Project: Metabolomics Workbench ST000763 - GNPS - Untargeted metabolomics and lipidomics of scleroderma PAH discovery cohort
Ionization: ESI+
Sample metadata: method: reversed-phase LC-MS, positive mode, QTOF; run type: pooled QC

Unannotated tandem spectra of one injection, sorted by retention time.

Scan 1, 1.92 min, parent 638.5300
- (638.5317 862)
- (593.4822 166)
- (579.4006 82)
- (575.4765 82)
- (539.4281 79)
- (510.3678 103)
- (184.0747 1000)
- (100.1166 111)

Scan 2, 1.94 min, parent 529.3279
- (529.3323 1000)
- (512.4352 58)
- (499.8061 34)
- (492.3493 188)
- (492.2750 42)
- (473.1253 122)
- (445.2000 40)
- (327.3001 53)
- (162.9459 71)
- (104.1070 46)

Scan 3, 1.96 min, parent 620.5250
- (620.5253 87)
- (560.3066 35)
- (533.2853 37)
- (521.2428 150)
- (465.1810 1000)
- (409.1154 63)
- (259.0147 207)
- (213.0537 94)
- (184.0756 52)
- (100.1118 44)

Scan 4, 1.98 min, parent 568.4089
- (568.4104 123)
- (510.3572 1000)
- (492.3477 74)
- (184.0738 131)

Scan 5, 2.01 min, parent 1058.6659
- (1058.6688 1000)
- (570.3713 33)
- (570.2347 21)
- (549.3165 124)
- (548.3714 35)
- (548.3184 179)
- (532.3484 28)
- (532.3303 46)
- (528.3445 37)
- (510.3551 20)

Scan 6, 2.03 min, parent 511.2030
- (511.2002 1000)
- (493.3467 228)
- (492.3445 113)
- (455.1377 482)
- (328.2923 81)
- (327.2972 34)
- (185.0769 64)
- (184.0742 517)
- (125.0013 39)
- (104.1091 101)

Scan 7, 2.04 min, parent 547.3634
- (547.3610 922)
- (531.2758 141)
- (487.2942 45)
- (443.3067 52)
- (59.0632 1000)

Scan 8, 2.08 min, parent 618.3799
- (616.3552 36)
- (531.2737 1000)
- (411.1785 64)
- (397.2037 165)
- (307.1201 59)
- (263.1318 122)
- (133.0652 72)
- (119.0863 256)
- (88.1135 550)
- (88.0772 278)

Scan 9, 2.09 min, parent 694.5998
- (694.5982 1000)
- (634.4348 63)
- (634.4126 38)
- (579.5414 720)
- (184.0737 333)
- (164.1144 29)
- (100.1133 173)
- (83.0878 32)

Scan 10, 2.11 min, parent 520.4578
- (520.4577 1000)
- (503.4053 60)
- (503.3046 27)
- (503.2581 146)
- (447.1988 74)
- (421.3545 19)
- (313.1227 48)
- (184.0725 75)
- (133.0882 20)
- (100.1142 143)

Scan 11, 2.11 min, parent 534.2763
- (534.2785 568)
- (489.2188 37)
- (478.2113 42)
- (433.1564 1000)
- (377.0945 168)
- (321.0275 78)
- (245.0007 58)

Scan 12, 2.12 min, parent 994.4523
- (994.4531 328)
- (977.4327 134)
- (921.3915 48)
- (921.3619 45)
- (865.3096 141)
- (506.2414 305)
- (489.2169 1000)
- (433.1554 429)
- (377.0924 149)
- (321.0357 35)
